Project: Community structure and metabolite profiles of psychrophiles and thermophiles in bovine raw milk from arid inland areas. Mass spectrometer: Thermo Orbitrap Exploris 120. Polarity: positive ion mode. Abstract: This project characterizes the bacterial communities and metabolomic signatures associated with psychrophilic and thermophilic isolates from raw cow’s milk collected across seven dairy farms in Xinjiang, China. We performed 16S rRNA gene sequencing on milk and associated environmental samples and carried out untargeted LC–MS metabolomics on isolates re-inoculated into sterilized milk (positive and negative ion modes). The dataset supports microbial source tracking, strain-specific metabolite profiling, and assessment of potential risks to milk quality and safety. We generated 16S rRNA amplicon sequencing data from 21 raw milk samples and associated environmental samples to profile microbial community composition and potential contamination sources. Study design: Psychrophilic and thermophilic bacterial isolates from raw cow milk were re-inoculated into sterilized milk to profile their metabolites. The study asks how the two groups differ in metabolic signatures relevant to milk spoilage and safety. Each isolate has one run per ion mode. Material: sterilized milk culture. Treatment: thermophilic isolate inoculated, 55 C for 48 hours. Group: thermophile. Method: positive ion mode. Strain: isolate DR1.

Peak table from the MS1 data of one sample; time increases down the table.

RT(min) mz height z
6.96 596.4755 2.2e5 -
6.96 431.2810 2.1e5 -
6.96 700.6469 1.7e5 -
6.96 728.4679 1.7e5 -
6.96 215.1261 1.4e5 -
6.97 396.4576 4.8e5 -
6.97 605.4256 4.3e5 -
6.97 639.4092 4.2e5 -
6.97 834.6176 3.6e5 -
6.97 575.8875 3.4e5 -
6.97 923.5322 2.9e5 -
6.97 715.4301 2.5e5 -
6.97 863.4250 2.3e5 -
6.97 853.0068 2.1e5 -
6.97 916.7109 1.9e5 -
6.97 840.0099 1.8e5 -
6.97 783.0731 1.7e5 -
6.97 373.7611 1.6e5 -
6.97 556.1570 1.4e5 -
6.97 851.6154 5.8e5 -
6.97 685.6548 3.0e5 -
6.97 551.3972 2.4e5 -
6.97 399.3486 2.1e5 -
6.97 665.4278 2.0e5 -
6.97 584.4752 2.0e5 -
6.97 529.3326 1.7e5 -
6.97 155.9942 1.7e5 -
6.97 398.8435 1.6e5 -
6.97 712.2371 1.5e5 -
6.98 795.5465 3.4e5 -
6.98 537.5369 2.8e5 -
6.98 454.4997 2.7e5 -
6.98 648.4633 2.6e5 -
6.98 638.2173 2.6e5 -
6.98 663.9556 2.0e5 -
6.98 700.4996 1.9e5 -
6.98 761.5883 1.8e5 -
6.98 383.7102 1.8e5 -
6.98 501.3785 1.7e5 -
6.98 515.3519 1.6e5 -
6.98 102.1280 1.6e5 -
6.98 332.7345 5.6e5 -
6.98 561.3991 5.3e5 1
6.98 790.5908 4.3e5 1
6.98 972.7123 3.7e5 -
6.98 529.3829 2.8e5 -
6.98 764.5224 2.7e5 -
6.98 778.3592 2.7e5 -
6.98 553.8747 2.4e5 -
6.98 656.6199 2.3e5 -
6.98 615.1824 2.0e5 -
6.98 559.5191 1.5e5 -
6.99 595.3835 6.3e5 1
6.99 172.1337 3.1e5 -
6.99 298.3478 1.5e5 -
6.99 524.3652 5.5e5 -
6.99 974.7768 2.7e5 -
6.99 371.2780 2.5e5 -
6.99 859.4177 2.3e5 -
6.99 711.5230 2.2e5 -
6.99 712.4929 1.9e5 -
6.99 782.9563 1.9e5 -
7.00 660.4720 3.8e5 2
7.00 548.3544 2.7e5 -
7.00 555.5557 2.3e5 -
7.00 761.2215 2.3e5 -
7.00 690.1600 2.1e5 -
7.00 385.3337 1.8e5 -
7.00 662.5025 1.6e5 -
7.00 262.1809 1.5e5 -
7.00 499.3727 6.3e5 2
7.00 662.9505 5.0e5 -
7.00 521.1190 3.4e5 -
7.00 721.5098 2.6e5 -
7.00 862.2331 2.6e5 -
7.00 562.1125 2.4e5 -
7.00 858.8279 2.2e5 -
7.00 859.8181 1.9e5 -
7.01 746.5649 6.9e5 -
7.01 850.2235 6.6e5 -
7.01 853.0061 4.6e5 -
7.01 369.3933 4.2e5 -
7.01 360.9787 4.2e5 -
7.01 853.5999 4.1e5 -
7.01 638.9614 4.0e5 -
7.01 907.5368 3.6e5 1
7.01 531.8616 3.4e5 -
7.01 509.8482 3.1e5 -
7.01 746.4279 3.0e5 -
7.01 881.7529 2.8e5 -
7.01 971.4595 2.3e5 -
7.01 526.8433 2.2e5 -
7.01 230.1406 2.2e5 -
7.01 316.3219 2.1e5 -
7.01 780.9736 2.0e5 -
7.01 487.3617 2.0e5 -
7.01 540.4488 2.0e5 -
7.01 352.2499 1.6e5 -
7.01 654.6049 3.4e5 -
7.01 846.8166 3.1e5 -
7.01 122.0967 2.6e5 -
7.01 391.2856 2.0e5 -
7.01 783.1572 1.8e5 -
7.01 546.8807 1.7e5 -
7.02 538.6212 3.7e5 -
7.02 850.8259 3.4e5 -
7.02 129.0183 2.9e5 -
7.02 327.2517 2.7e5 -
7.02 862.6253 2.6e5 -
7.02 741.4461 2.4e5 -
7.02 707.3569 2.4e5 -
7.02 429.3201 2.3e5 -
7.02 643.4146 2.3e5 -
7.02 398.3274 1.5e5 -
7.02 397.2959 6.5e5 -
7.02 751.5190 5.6e5 -
7.02 552.3606 5.4e5 -
7.02 358.9812 5.1e5 -
7.02 324.2906 4.4e5 -
7.02 638.4598 3.9e5 -
7.02 442.3534 3.9e5 -
7.02 621.9029 3.8e5 -
7.02 750.4083 3.5e5 -
7.02 486.3803 3.1e5 -
7.02 843.6132 3.0e5 -
7.02 557.4471 3.0e5 -
7.02 512.8732 2.9e5 -
7.02 513.8362 2.6e5 -
7.02 484.4735 2.5e5 -
7.02 364.3587 2.5e5 -
7.02 863.6188 2.4e5 -
7.02 524.8664 2.2e5 -
7.02 619.9278 2.0e5 -
7.02 138.9956 1.6e5 -
7.02 213.0763 7.0e5 -
7.02 269.1391 6.6e5 -
7.02 270.1070 5.5e5 -
7.02 466.2420 4.8e5 -
7.02 526.3413 4.0e5 -
7.02 709.4819 1.8e5 -
7.03 129.0186 5.7e5 -
7.03 851.0202 4.4e5 -
7.03 560.3043 3.5e5 2
7.03 862.0314 2.2e5 -
7.03 381.3527 2.2e5 -
7.03 185.0812 7.0e5 -
7.03 259.1546 6.7e5 -
7.03 157.0135 5.8e5 -
7.03 441.1900 5.6e5 -
7.03 139.0030 3.7e5 -
7.03 504.8300 3.0e5 -
7.03 513.4204 2.6e5 -
7.03 816.7912 2.3e5 -
7.03 410.4734 2.2e5 -
7.03 468.8465 2.1e5 -
7.03 494.2069 2.1e5 -
7.04 616.4460 5.8e5 -
7.04 840.2085 5.3e5 -
7.04 513.3350 4.8e5 -
7.04 359.2415 2.4e5 -
7.04 131.9746 2.1e5 -
7.04 621.4013 4.3e5 -
7.04 723.3890 2.3e5 -
7.04 371.1020 2.0e5 -
7.05 859.8194 3.2e5 -
7.05 354.2502 2.8e5 -
7.05 136.0219 2.7e5 -
7.05 123.0920 2.7e5 -
7.05 575.3770 2.6e5 -
7.05 123.9647 2.2e5 -
7.05 796.5508 2.2e5 -
7.05 130.5336 2.1e5 -
7.05 952.5805 2.0e5 -
7.05 286.2751 1.9e5 -
7.05 684.2429 1.7e5 -
7.06 477.3601 6.0e5 -
7.06 619.4269 4.5e5 -
7.06 383.0714 4.2e5 -
7.06 355.2468 4.0e5 -
7.06 848.8045 3.6e5 -
7.06 401.2198 3.1e5 -
7.06 482.8169 2.9e5 -
7.06 388.3586 2.8e5 -
7.06 224.1287 2.7e5 -
7.06 782.9567 2.7e5 -
7.06 465.8213 2.5e5 -
7.06 527.3996 2.2e5 -
7.06 230.1406 2.1e5 -
7.06 483.3730 2.0e5 -
7.06 457.3515 1.7e5 -
7.06 909.4998 5.0e5 1
7.06 614.4488 3.9e5 -
7.06 295.1735 3.0e5 -
7.06 457.2819 2.9e5 -
7.06 712.0087 2.8e5 -
7.06 747.5684 2.7e5 -
7.06 543.9013 2.4e5 -
7.06 195.1232 2.4e5 -
7.06 864.8105 1.7e5 -
7.07 616.9487 3.8e5 -
